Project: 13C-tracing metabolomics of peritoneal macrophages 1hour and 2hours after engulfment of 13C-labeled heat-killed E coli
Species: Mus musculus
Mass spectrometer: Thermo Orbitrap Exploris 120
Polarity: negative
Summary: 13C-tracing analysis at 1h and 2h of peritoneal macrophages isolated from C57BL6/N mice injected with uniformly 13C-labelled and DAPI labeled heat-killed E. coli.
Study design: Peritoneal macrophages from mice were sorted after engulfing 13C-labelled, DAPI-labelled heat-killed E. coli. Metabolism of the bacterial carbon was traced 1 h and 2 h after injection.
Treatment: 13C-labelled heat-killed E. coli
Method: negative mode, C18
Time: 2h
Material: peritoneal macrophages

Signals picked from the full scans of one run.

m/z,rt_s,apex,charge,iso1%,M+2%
417.213,108,2.6e5,-,-,-
359.974,108,1.3e5,-,-,-
687.272,108,1.1e5,-,-,-
269.140,108,1.1e5,-,-,-
217.010,108,1.1e5,-,-,-
201.025,108,1.0e5,-,-,-
253.047,108,9.2e4,-,-,-
160.842,108,7.8e4,-,-,-
177.903,108,7.6e4,-,-,-
80.917,108,4.8e5,-,-,-
257.103,108,4.3e5,-,-,-
281.143,108,2.9e5,-,-,-
185.082,108,2.8e5,-,-,-
363.061,108,2.0e5,-,-,-
245.139,108,2.0e5,-,-,-
368.122,108,1.9e5,2,56,-
115.040,108,1.8e5,-,-,-
354.031,108,1.3e5,-,-,-
171.066,108,1.1e5,-,-,-
587.137,108,1.0e5,-,-,-
317.124,108,9.4e4,-,-,-
213.880,108,8.3e4,-,-,-
289.166,108,8.3e4,-,-,-
329.161,108,7.6e4,-,-,-
601.152,108,7.5e4,-,-,-
355.029,108,4.4e5,-,-,-
302.073,108,3.9e5,-,-,-
357.977,108,3.0e5,-,-,-
737.252,108,2.5e5,1,58,-
380.051,108,1.9e5,-,-,-
163.840,108,1.8e5,-,-,-
290.028,108,1.8e5,-,-,-
175.080,108,1.4e5,-,-,-
399.919,108,1.4e5,-,-,-
343.140,108,1.3e5,-,-,-
577.108,108,1.2e5,-,-,-
401.916,108,1.1e5,-,-,-
759.234,108,9.8e4,-,-,-
568.051,108,7.8e4,-,-,-
174.122,108,7.3e4,-,-,-
117.929,108,6.7e5,-,-,-
363.943,108,2.9e5,-,-,-
87.009,108,2.6e5,-,-,-
256.086,108,1.9e5,2,39,-
165.837,108,1.7e5,-,-,-
254.080,108,1.7e5,-,-,-
262.033,108,1.6e5,-,-,-
365.939,108,1.4e5,-,-,-
268.983,108,1.3e5,-,-,-
242.078,108,1.1e5,-,-,-
389.146,108,9.3e4,-,-,-
482.255,108,8.7e4,-,-,-
101.061,108,8.0e4,-,-,-
363.166,108,7.3e4,-,-,-
323.000,108,7.1e4,-,-,-
511.183,109,3.2e5,1,39,-
279.048,109,2.4e5,-,-,-
301.166,109,2.3e5,1,30,-
273.127,109,2.1e5,-,-,-
434.991,109,1.6e5,-,-,-
416.980,109,1.5e5,-,-,-
184.002,109,1.4e5,-,-,-
533.165,109,1.4e5,-,-,-
99.926,109,9.7e4,-,-,-
436.988,109,8.8e4,-,-,-
377.076,109,8.7e4,-,-,-
209.085,109,7.9e4,-,-,-
127.001,109,6.3e5,-,-,-
267.073,109,5.0e5,-,-,-
300.044,109,4.1e5,-,-,-
241.145,109,3.2e5,-,-,-
278.051,109,3.0e5,-,-,-
101.024,109,2.3e5,-,-,-
444.142,109,2.0e5,-,-,-
406.130,109,1.7e5,-,-,-
317.161,109,1.5e5,-,-,-
367.032,109,1.5e5,-,-,-
281.088,109,1.4e5,-,-,-
259.155,109,1.3e5,-,-,-
259.191,109,1.3e5,-,-,-
151.040,109,1.2e5,-,-,-
351.052,109,1.1e5,-,-,-
346.049,109,1.1e5,-,-,-
562.085,109,1.1e5,-,-,-
521.119,109,1.0e5,-,-,-
343.125,109,9.1e4,-,-,-
532.074,109,8.8e4,-,-,-
342.001,109,7.6e4,-,-,-
197.082,109,7.1e4,-,-,-
377.022,109,3.8e5,1,22,18
114.934,109,3.0e5,-,-,-
498.290,109,2.2e5,-,-,-
347.047,109,8.2e4,-,-,-
448.307,109,8.2e4,-,-,-
427.219,109,7.4e4,-,-,-
262.096,110,5.2e5,2,34,-
261.026,110,3.5e5,-,-,-
340.002,110,2.7e5,-,-,-
445.138,110,1.7e5,-,-,-
297.065,110,1.7e5,-,-,-
279.127,110,1.3e5,-,-,-
143.071,110,9.2e4,-,-,-
276.058,110,6.2e5,-,-,-
229.145,110,6.1e5,1,14,-
431.229,110,5.1e5,1,23,-
121.030,110,2.5e5,-,-,-
305.161,110,1.5e5,-,-,-
269.103,110,1.2e5,-,-,-
223.064,110,8.3e4,-,-,-
300.992,110,8.2e4,-,-,-
249.153,110,2.0e5,-,-,-
135.045,110,2.0e5,-,-,-
115.076,110,1.8e5,-,-,-
773.309,110,1.4e5,1,47,-
412.999,110,1.1e5,-,-,-
633.149,110,9.9e4,-,-,-
225.113,110,9.0e4,-,-,-
103.040,110,6.6e5,-,-,-
301.096,110,5.9e5,-,-,-
318.980,110,4.6e5,-,-,-
362.970,110,3.8e5,-,-,-
129.056,110,1.7e5,-,-,-
307.065,110,1.7e5,-,-,-
313.148,110,1.2e5,-,-,-
596.220,110,1.1e5,-,-,-
337.009,110,8.8e4,-,-,-
300.102,111,6.6e5,1,23,-
215.092,111,4.3e5,1,16,-
321.081,111,1.4e5,-,-,-
333.156,111,9.0e4,-,-,-
495.141,111,9.0e4,-,-,-
375.203,111,7.9e4,-,-,-
241.081,111,3.7e5,-,-,-
194.906,111,3.4e5,-,-,-
447.134,111,2.8e5,-,-,-
284.108,111,1.2e5,-,-,-
341.001,111,1.1e5,-,-,-
325.148,111,9.8e4,-,-,-
288.083,111,8.7e4,-,-,-
267.124,111,7.5e4,-,-,-
102.957,111,1.8e5,-,-,-
276.111,111,1.5e5,2,52,-
99.045,111,1.1e5,-,-,-
277.059,111,7.7e4,-,-,-
261.098,111,7.1e4,-,-,-
182.989,111,2.5e5,-,-,-
278.055,111,2.4e5,-,-,-
155.071,111,1.5e5,-,-,-
306.991,111,1.2e5,-,-,-
363.202,111,1.2e5,-,-,-
394.976,111,1.1e5,-,-,-
222.070,111,8.5e4,-,-,-
387.202,111,8.5e4,-,-,-
435.202,111,8.5e4,-,-,-
345.155,111,8.5e4,-,-,-
310.164,112,3.1e5,-,-,-
482.262,112,2.3e5,-,-,-
278.153,112,1.5e5,-,-,-
284.103,112,1.2e5,-,-,-
222.067,112,1.2e5,-,-,-
271.119,112,1.1e5,-,-,-
225.062,112,1.1e5,-,-,-
253.108,112,8.7e4,-,-,-
419.247,112,8.4e4,-,-,-
412.967,112,6.6e5,-,-,-
368.977,112,5.3e5,-,-,-
283.119,112,2.5e5,-,-,-
238.098,112,2.0e5,-,-,-
327.164,112,1.9e5,-,-,-
300.135,112,1.6e5,-,-,-
324.179,112,1.4e5,-,-,-
342.101,112,1.3e5,-,-,-
361.151,112,1.2e5,-,-,-
264.158,112,1.2e5,-,-,-
281.122,112,1.0e5,-,-,-
101.061,112,7.4e4,-,-,-
165.041,112,4.7e5,-,-,-
301.129,112,1.3e5,-,-,-
94.925,112,1.3e5,-,-,-
213.056,112,1.1e5,-,-,-
304.990,112,9.0e4,-,-,-
515.214,112,8.0e4,-,-,-
163.077,112,7.8e4,-,-,-
201.150,113,6.5e5,1,13,-
347.171,113,1.6e5,-,-,-
267.160,113,1.3e5,-,-,-
283.155,113,1.2e5,-,-,-
167.837,113,1.2e5,-,-,-
335.111,113,1.1e5,-,-,-
359.171,113,8.3e4,-,-,-
318.158,113,8.3e4,-,-,-
144.045,113,1.8e5,-,-,-
655.238,113,9.2e4,-,-,-
273.171,113,8.8e4,-,-,-
487.255,113,8.8e4,-,-,-
359.066,113,5.5e5,1,17,15
253.093,113,4.8e5,-,-,-
244.138,113,4.3e5,-,-,-
89.024,113,2.6e5,-,-,-
320.190,113,1.5e5,-,-,-
315.145,113,1.3e5,-,-,-
146.966,113,1.1e5,-,-,-
361.187,113,8.1e4,-,-,-
295.137,113,3.0e5,-,-,-
208.105,113,1.3e5,-,-,-
263.129,113,1.3e5,-,-,-
587.307,113,1.1e5,-,-,-
290.127,113,1.1e5,-,-,-
343.159,113,7.1e4,-,-,-
335.021,114,3.7e5,-,-,-
209.155,114,2.1e5,-,-,-
256.846,114,1.8e5,-,-,-
462.963,114,1.3e5,-,-,-
265.142,114,1.2e5,-,-,-
305.033,114,1.2e5,-,-,-
201.906,114,1.1e5,-,-,-
174.887,114,1.8e5,-,-,-
313.115,114,3.1e5,-,-,-
92.928,114,2.1e5,-,-,-
392.977,114,1.9e5,-,-,-
297.135,114,1.6e5,-,-,-
337.018,114,1.5e5,-,-,-
239.093,114,1.3e5,-,-,-
476.979,114,1.3e5,-,-,-
341.179,114,1.3e5,-,-,-
119.947,114,1.2e5,-,-,-
275.072,114,1.1e5,-,-,-
271.155,114,1.1e5,-,-,-
303.181,114,7.9e4,-,-,-
211.098,114,7.1e4,-,-,-
534.985,114,5.2e5,-,-,-
332.174,114,4.1e5,-,-,-
283.137,114,3.7e5,-,-,-
506.990,114,3.2e5,-,-,-
287.223,114,1.6e5,-,-,-
442.994,114,1.5e5,-,-,-
351.217,114,1.4e5,-,-,-
349.073,114,1.3e5,-,-,-
169.834,114,1.0e5,-,-,-
80.917,115,5.0e5,-,-,-
239.067,115,2.0e5,-,-,-
121.016,115,9.0e4,-,-,-
422.151,115,8.5e4,-,-,-
351.071,115,8.0e4,-,-,-
87.045,115,7.6e4,-,-,-
129.092,115,4.4e5,-,-,-
138.020,115,3.1e5,-,-,-
601.323,115,3.1e5,1,38,-
273.075,115,2.1e5,-,-,-
329.197,115,1.4e5,-,-,-
304.143,115,1.0e5,-,-,-
357.174,115,8.6e4,-,-,-
282.208,115,4.7e5,1,17,-
195.811,115,2.9e5,-,-,-
595.289,115,1.8e5,-,-,-
544.268,115,1.4e5,-,-,-
256.192,115,1.3e5,-,-,-
520.268,115,1.3e5,-,-,-
289.070,115,1.0e5,-,-,-
287.186,115,9.3e4,-,-,-
219.088,115,9.2e4,-,-,-
249.150,115,8.2e4,-,-,-
222.121,116,5.7e5,1,17,11
329.234,116,4.1e5,1,24,-
150.002,116,2.0e5,-,-,-
307.159,116,1.9e5,-,-,-
238.102,116,1.5e5,-,-,-
257.819,116,1.5e5,3,59,-
177.092,116,1.5e5,-,-,-
196.134,116,1.2e5,-,-,-
325.203,116,9.6e4,-,-,-
355.195,116,8.2e4,-,-,-
309.153,116,7.0e5,1,20,-
437.071,116,1.9e5,-,-,-
255.822,116,1.3e5,-,-,-
568.362,116,1.3e5,-,-,-
331.176,116,8.8e4,-,-,-
681.335,116,8.5e4,-,-,-
266.147,116,8.2e4,-,-,-
397.078,116,4.2e5,1,17,-
365.140,116,4.2e5,-,-,-
355.112,116,4.1e5,-,-,-
295.086,116,3.0e5,-,-,-
194.987,116,2.8e5,-,-,-
357.109,116,1.6e5,-,-,-
255.160,116,1.4e5,-,-,-
333.135,116,1.4e5,-,-,-
323.107,116,1.3e5,-,-,-
382.131,116,1.3e5,-,-,-
94.981,116,1.2e5,-,-,-
492.127,116,1.0e5,-,-,-
595.313,116,8.9e4,-,-,-
238.913,116,8.4e4,-,-,-
357.087,116,8.2e4,-,-,-
79.957,116,7.6e4,-,-,-
391.197,116,7.4e4,-,-,-
277.145,116,5.8e5,-,-,-
309.171,116,1.5e5,-,-,-
365.073,116,1.3e5,-,-,-
183.012,116,1.2e5,-,-,-
705.426,116,9.7e4,-,-,-
169.087,117,2.5e5,-,-,-
257.133,117,1.9e5,-,-,-
299.186,117,1.8e5,-,-,-
383.044,117,1.3e5,-,-,-
425.071,117,9.2e4,-,-,-
199.134,117,7.1e5,1,13,-
197.808,117,3.3e5,-,-,-
318.158,117,3.0e5,2,52,-
199.805,117,2.2e5,3,41,-
153.869,117,1.7e5,-,-,-
321.174,117,1.6e5,-,-,-
543.445,117,1.5e5,-,-,-
582.378,117,1.4e5,-,-,-
155.866,117,1.3e5,-,-,-
429.050,117,1.1e5,-,-,-
339.236,117,1.0e5,-,-,-
443.066,117,9.9e4,-,-,-
415.234,117,7.5e4,-,-,-
531.273,117,5.4e5,1,28,-
257.176,117,3.9e5,1,22,-
655.198,117,2.6e5,-,-,-
396.146,117,1.8e5,-,-,-
412.171,117,1.6e5,-,-,-
93.001,117,1.6e5,-,-,-
526.203,117,1.4e5,-,-,-
395.151,117,1.2e5,-,-,-
162.104,117,9.2e4,-,-,-
343.071,117,8.4e4,-,-,-
369.127,117,6.6e5,-,-,-
571.289,117,3.0e5,-,-,-
77.792,117,2.5e5,-,-,-
496.268,117,2.1e5,-,-,-
637.324,117,1.3e5,-,-,-
621.305,117,1.3e5,-,-,-
152.035,117,1.2e5,-,-,-
118.933,117,1.1e5,-,-,-
406.271,117,1.0e5,-,-,-
141.092,117,8.5e4,-,-,-
521.219,117,7.7e4,-,-,-
331.285,117,7.2e4,-,-,-
645.327,118,5.6e5,1,44,25
719.442,118,5.0e5,1,63,-
695.350,118,4.1e5,1,43,-
183.012,118,3.7e5,-,-,-
651.340,118,3.1e5,-,-,-
371.124,118,2.9e5,-,-,-
234.820,118,2.6e5,-,-,-
217.854,118,2.2e5,-,-,-
522.284,118,1.9e5,-,-,-
409.100,118,1.4e5,-,-,-
316.779,118,1.3e5,-,-,-
631.311,118,1.3e5,-,-,-
214.859,118,1.1e5,-,-,-
251.114,118,1.1e5,-,-,-
269.139,118,7.2e4,-,-,-
128.010,118,7.1e4,-,-,-
877.371,118,4.6e5,1,53,-
343.212,118,3.9e5,-,-,-
329.153,118,3.5e5,-,-,-
451.087,118,2.9e5,-,-,-
165.056,118,2.5e5,-,-,-
331.166,118,1.6e5,-,-,-
605.352,118,1.4e5,-,-,-
211.134,118,1.3e5,-,-,-
197.118,118,9.5e4,-,-,-
395.239,118,9.4e4,-,-,-
361.165,118,8.4e4,-,-,-
373.242,118,8.0e4,-,-,-
236.105,118,4.6e5,-,-,-
270.208,118,4.2e5,-,-,-
370.131,118,1.8e5,-,-,-
331.150,118,1.7e5,-,-,-
326.164,118,1.5e5,-,-,-
515.340,118,1.2e5,-,-,-
155.108,118,1.1e5,-,-,-
512.330,118,9.7e4,-,-,-
457.236,118,9.4e4,-,-,-
165.019,118,9.1e4,-,-,-
365.226,118,8.6e4,-,-,-
373.187,118,7.6e4,-,-,-
305.216,118,5.6e5,1,15,-
597.305,118,3.8e5,1,34,15
221.155,118,3.1e5,-,-,-
284.223,118,2.7e5,-,-,-
533.289,118,1.9e5,-,-,-
212.131,118,1.4e5,-,-,-
225.150,118,9.5e4,-,-,-
417.156,118,8.3e4,-,-,-
499.126,118,8.1e4,-,-,-
385.171,118,8.0e4,-,-,-
502.111,118,7.5e4,-,-,-
557.289,119,5.8e5,1,29,-
659.342,119,3.7e5,1,33,-
483.273,119,2.3e5,-,-,-
448.184,119,1.7e5,-,-,-
291.160,119,1.6e5,-,-,-
497.129,119,1.5e5,-,-,-
619.368,119,1.1e5,-,-,-
593.373,119,1.1e5,-,-,-
